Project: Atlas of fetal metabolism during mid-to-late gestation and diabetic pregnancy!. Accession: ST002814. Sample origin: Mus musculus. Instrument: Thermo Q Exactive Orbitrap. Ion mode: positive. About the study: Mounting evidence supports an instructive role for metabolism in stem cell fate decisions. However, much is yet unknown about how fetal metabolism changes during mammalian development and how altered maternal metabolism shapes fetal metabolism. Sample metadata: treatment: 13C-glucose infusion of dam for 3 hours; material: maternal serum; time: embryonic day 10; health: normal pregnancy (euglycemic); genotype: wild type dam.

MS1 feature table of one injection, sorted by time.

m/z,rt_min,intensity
160.0754,11.49,3.5e5
157.1696,11.49,3.3e4
261.1201,11.49,1.7e4
158.9217,11.49,1.6e4
189.1227,11.49,5.2e3
171.1201,11.49,5.1e3
164.1358,11.49,4.9e3
140.9588,11.49,4.4e3
271.2259,11.49,4.4e3
104.0428,11.49,4.0e3
250.0373,11.55,1.1e4
180.9035,11.55,9.9e3
212.0809,11.55,8.2e3
375.9370,11.55,6.9e3
202.0681,11.55,6.0e3
183.9742,11.55,5.7e3
346.9807,11.55,5.1e3
117.0699,11.55,5.0e3
84.0448,11.55,4.7e3
173.1362,11.55,4.4e3
219.9825,11.55,4.1e3
236.8984,11.55,4.0e3
142.9478,11.61,1.3e5
220.9247,11.61,3.3e4
413.1175,11.61,1.2e4
240.9242,11.61,1.2e4
391.9592,11.61,1.0e4
354.0357,11.61,9.9e3
197.0164,11.61,9.2e3
313.9823,11.61,9.1e3
297.9603,11.61,8.7e3
300.8907,11.61,8.6e3
160.1077,11.61,7.9e3
242.9064,11.61,7.6e3
203.1500,11.61,7.2e3
359.0423,11.61,6.5e3
274.9932,11.61,5.7e3
273.9592,11.61,5.1e3
78.9562,11.61,4.6e3
187.0961,11.61,3.9e3
250.9934,11.61,3.8e3
128.9534,11.66,4.7e4
164.9297,11.66,4.3e4
144.9271,11.66,2.6e4
168.9456,11.66,1.7e4
262.9061,11.66,1.2e4
396.9148,11.66,1.1e4
418.0728,11.66,8.0e3
380.8931,11.66,7.1e3
212.0326,11.66,6.8e3
302.9160,11.66,6.5e3
226.0971,11.66,3.9e3
256.0582,11.73,1.5e4
238.0914,11.73,1.3e4
400.8862,11.73,1.1e4
312.0234,11.73,8.9e3
329.0578,11.73,8.9e3
358.2319,11.73,8.6e3
318.9377,11.73,7.7e3
198.0005,11.73,6.4e3
166.9746,11.73,6.2e3
402.8745,11.73,6.2e3
324.8978,11.73,5.6e3
117.1387,11.73,5.2e3
246.9213,11.73,4.7e3
215.0760,11.73,4.5e3
117.0910,11.73,4.0e3
307.0761,11.78,2.1e4
216.1701,11.78,1.9e4
322.9089,11.78,1.2e4
661.2312,11.78,6.7e3
244.9320,11.78,6.1e3
207.1237,11.78,5.0e3
216.0659,11.78,4.6e3
284.1959,11.84,1.0e5
84.0811,11.84,2.5e4
339.2629,11.84,1.2e4
209.0683,11.84,9.4e3
228.0973,11.84,8.7e3
327.3357,11.84,6.6e3
231.0685,11.90,3.7e4
428.2740,11.90,2.4e4
388.1882,11.90,2.0e4
311.0343,11.90,1.8e4
435.0524,11.90,1.5e4
147.1304,11.96,2.9e5
147.0913,11.96,2.4e5
267.0706,11.96,7.6e4
289.0524,11.96,4.7e4
413.0702,11.96,2.3e4
345.0477,11.96,2.2e4
402.1631,11.96,2.2e4
260.1711,11.96,1.5e4
457.1390,11.96,1.4e4
431.0103,11.96,1.0e4
147.0633,12.02,2.1e5
84.0811,12.02,1.7e5
246.1803,12.02,1.7e5
359.1627,12.02,8.9e4
439.2015,12.02,5.7e4
212.0837,12.02,4.0e4
204.1337,12.02,2.6e4
527.2492,12.02,2.3e4
169.0691,12.02,1.7e4
285.0681,12.02,1.3e4
191.0761,12.07,3.6e5
191.1020,12.07,2.9e5
337.1808,12.07,2.0e5
185.0681,12.07,1.7e5
129.1020,12.07,1.5e5
149.0229,12.07,8.3e4
207.0500,12.07,5.2e4
475.1677,12.07,4.5e4
340.1886,12.07,3.7e4
477.1484,12.07,3.5e4
317.2172,12.07,3.3e4
361.1203,12.07,3.1e4
413.1751,12.07,3.1e4
112.0757,12.07,2.8e4
483.2858,12.07,2.2e4
505.2677,12.07,2.1e4
225.0894,12.07,1.9e4
74.0236,12.07,1.9e4
623.2522,12.07,1.8e4
380.1808,12.07,1.8e4
762.2782,12.07,1.7e4
187.0663,12.07,1.6e4
391.1839,12.07,1.4e4
173.0805,12.07,1.3e4
305.0264,12.07,1.0e4
201.1591,12.07,1.0e4
416.0263,12.07,9.7e3
148.1095,12.13,3.6e5
147.1071,12.13,3.4e5
147.1613,12.13,2.5e5
147.1248,12.13,1.6e5
147.1023,12.13,8.3e4
435.1576,12.13,4.8e4
212.0138,12.13,4.4e4
212.1050,12.13,4.1e4
130.0462,12.13,3.4e4
130.1018,12.13,3.2e4
413.1632,12.13,3.2e4
212.0583,12.13,2.9e4
447.0321,12.13,2.6e4
555.1333,12.13,2.2e4
169.1178,12.13,1.8e4
375.1363,12.13,1.7e4
273.0673,12.13,1.7e4
169.0866,12.13,1.5e4
515.1598,12.13,1.5e4
212.1079,12.13,1.4e4
744.6773,12.13,1.3e4
576.0826,12.13,1.2e4
212.1118,12.13,1.2e4
474.1705,12.13,1.1e4
714.3251,12.13,8.9e3
174.1233,12.19,7.2e4
369.0548,12.19,3.5e4
207.0914,12.19,2.2e4
434.3328,12.19,1.9e4
351.0443,12.19,1.7e4
128.0704,12.19,1.7e4
501.1633,12.19,1.5e4
423.1816,12.19,1.4e4
385.2429,12.19,1.0e4
525.0090,12.19,9.2e3
113.0598,12.19,8.7e3
147.0948,12.24,2.2e5
173.1089,12.24,4.2e4
347.0730,12.24,2.2e4
469.0136,12.24,2.0e4
363.0450,12.24,2.0e4
449.0205,12.24,1.0e4
261.1201,12.36,1.1e4
216.0187,12.41,1.0e4
165.1133,12.41,8.7e3
192.1669,12.47,1.1e4
153.0906,12.47,8.3e3
192.1591,12.47,7.7e3
175.1123,12.53,2.2e5
175.0861,12.53,8.0e4
175.1059,12.53,5.5e4
198.0966,12.53,2.0e4
365.1871,12.53,1.4e4
372.0701,12.53,1.3e4
347.0157,12.53,1.0e4
280.9341,12.53,9.4e3
128.1068,12.53,8.6e3
180.1012,12.53,7.7e3
136.0754,12.53,7.5e3
175.0935,12.58,3.5e5
175.1105,12.58,2.7e5
386.2053,12.58,2.6e5
175.1287,12.58,8.1e4
212.0614,12.58,4.5e4
130.0973,12.58,3.9e4
179.0900,12.58,3.1e4
176.1455,12.58,2.5e4
180.0737,12.58,1.4e4
343.2052,12.58,1.4e4
186.1118,12.58,1.1e4
160.1328,12.58,1.0e4
200.1277,12.58,7.5e3
349.2292,12.64,1.9e5
219.0821,12.64,1.8e5
158.0920,12.64,1.7e5
178.1284,12.64,1.7e5
371.2112,12.64,1.3e5
219.1080,12.64,1.0e5
213.0741,12.64,5.6e4
70.0650,12.64,5.5e4
295.0766,12.64,5.3e4
393.1929,12.64,3.7e4
201.1153,12.64,3.2e4
235.0558,12.64,3.1e4
212.1029,12.64,2.8e4
179.0632,12.64,2.6e4
317.0582,12.64,2.5e4
259.0745,12.64,2.4e4
253.0954,12.64,2.3e4
408.1871,12.64,2.0e4
475.0376,12.64,2.0e4
391.0511,12.64,1.7e4
177.1117,12.64,1.5e4
87.0787,12.64,1.4e4
235.0974,12.64,1.4e4
379.0504,12.64,1.3e4
73.0633,12.64,1.2e4
447.3451,12.64,1.1e4
181.1216,12.64,9.8e3
191.1100,12.64,9.5e3
316.0676,12.64,9.0e3
144.9818,12.69,3.5e4
195.0873,12.69,1.9e4
252.1434,12.69,1.8e4
157.1081,12.69,1.4e4
166.1070,12.69,1.4e4
175.0770,12.69,1.3e4
174.1273,12.69,1.1e4
139.0499,12.69,1.1e4
244.1898,12.69,1.0e4
175.1424,12.75,2.7e5
175.1789,12.75,2.1e5
175.1514,12.75,8.7e4
175.0598,12.75,8.3e4
175.1386,12.75,4.0e4
175.1018,12.75,3.4e4
176.0915,12.75,2.1e4
146.9800,12.75,1.9e4
178.0351,12.75,1.8e4
246.1327,12.75,1.1e4
401.2463,12.75,9.4e3
238.1792,12.75,8.9e3
175.1494,12.80,7.5e4
175.1037,12.80,5.8e4
175.1357,12.80,5.1e4
175.0845,12.80,5.1e4
243.1366,12.80,2.2e4
212.1364,12.80,1.6e4
212.0741,12.80,1.2e4
288.9472,12.80,1.2e4
163.0531,12.80,1.0e4
189.1478,12.80,9.8e3
235.1167,12.80,8.5e3
200.1831,12.80,7.9e3
218.1381,12.80,7.2e3
897.8300,12.86,7.2e4
212.1751,12.86,4.0e4
889.3159,12.86,2.8e4
313.9822,12.86,2.5e4
900.3057,12.86,1.9e4
141.1131,12.86,1.5e4
270.1803,12.86,1.2e4
204.1225,12.86,1.1e4
113.0597,12.86,8.0e3
184.9656,12.91,7.0e3
336.9138,12.97,1.6e4
295.9719,12.97,1.1e4
302.9159,12.97,1.0e4
185.1167,12.97,8.2e3
189.0639,13.03,2.2e4
144.1128,13.03,1.6e4
115.0947,13.03,7.7e3
233.0980,13.03,6.6e3
312.9857,13.03,6.5e3
416.0265,13.03,6.3e3
236.1120,13.03,6.1e3
212.0904,13.08,8.1e4
190.1313,13.08,4.4e4
212.0840,13.08,3.7e4
211.1162,13.08,3.1e4
400.2219,13.08,1.0e4
320.9263,13.08,8.2e3
176.0549,13.08,5.4e3
396.9146,13.15,2.3e4
391.9592,13.15,2.3e4
216.0188,13.15,1.9e4
300.9277,13.15,9.8e3
402.8740,13.15,9.3e3
161.1281,13.15,7.2e3
262.9429,13.15,7.1e3
184.1329,13.15,6.7e3
117.0910,13.15,5.9e3
104.0824,13.15,5.7e3
317.9411,13.15,5.3e3
212.0153,13.20,3.0e4
400.8863,13.20,2.2e4
315.0687,13.20,1.9e4
353.0255,13.20,1.8e4
315.0181,13.20,1.1e4
380.8933,13.20,9.5e3
500.8882,13.20,5.9e3
315.1472,13.20,5.8e3
141.0655,13.20,5.0e3
331.0528,13.26,2.7e4
147.0761,13.26,2.1e4
337.0602,13.26,1.1e4
148.0964,13.26,7.5e3
142.1223,13.26,6.7e3
337.0482,13.26,5.9e3
147.1013,13.26,5.5e3
95.0607,13.26,5.5e3
244.9320,13.32,1.7e4
186.1233,13.32,5.1e3
215.0155,13.38,7.6e4
203.1021,13.38,4.9e3
316.0823,13.50,1.9e5
212.0862,13.50,3.5e4
235.0918,13.50,2.9e4
212.0526,13.50,1.3e4
332.0539,13.50,8.5e3
114.0550,13.50,8.3e3
115.0866,13.50,6.9e3
278.9022,13.50,5.2e3
142.9478,13.55,9.6e4
322.9090,13.55,2.4e4
162.0756,13.55,2.2e4
318.9376,13.55,2.0e4
236.9975,13.55,1.4e4
176.9611,13.55,1.2e4
324.8977,13.55,1.1e4
315.0593,13.55,9.5e3
314.9306,13.55,8.8e3
392.2859,13.55,8.4e3
244.1169,13.55,8.2e3
201.1118,13.55,7.7e3
321.9127,13.55,7.4e3
434.0371,13.55,7.2e3
390.9626,13.55,6.8e3
344.8909,13.55,6.5e3
161.0917,13.55,6.2e3
117.1386,13.55,6.2e3
397.9141,13.55,5.8e3
375.0074,13.55,5.2e3
226.1793,13.55,5.0e3
217.0225,13.62,1.1e4
142.9383,13.62,6.2e3
300.2004,13.62,5.5e3
392.9587,13.62,4.9e3
315.1572,13.67,3.2e4
342.2009,13.67,1.1e4
212.1144,13.67,1.1e4
163.0749,13.67,6.0e3
187.1320,13.67,5.9e3
382.1990,13.67,5.8e3
216.1702,13.67,5.1e3
262.9061,13.67,5.1e3
230.9897,13.73,1.1e4
370.2322,13.73,4.4e3
262.8873,13.79,1.1e5
284.8691,13.79,5.8e4
300.8430,13.79,1.1e4
469.0193,13.79,9.3e3
118.0500,13.79,6.4e3
257.9320,13.85,3.4e5
274.9584,13.85,1.1e5
279.9138,13.85,7.0e4
76.0398,13.85,6.5e4
434.8905,13.85,5.5e4
417.8639,13.85,2.4e4
105.0741,13.85,2.4e4
439.8459,13.85,1.8e4
306.8510,13.85,1.6e4
325.8954,13.85,1.5e4
227.2112,13.85,1.2e4
278.8612,13.85,1.0e4
117.0659,13.85,7.9e3
473.9744,13.85,6.8e3
104.0593,13.85,6.5e3
342.1687,13.85,6.1e3
173.1361,13.85,6.0e3
225.1225,13.85,6.0e3
83.0608,13.85,5.4e3
264.1584,13.85,5.3e3
415.2097,13.85,4.9e3
244.2263,13.85,4.3e3
187.1073,13.85,4.3e3
212.0095,13.96,2.4e4
212.0562,13.96,9.1e3
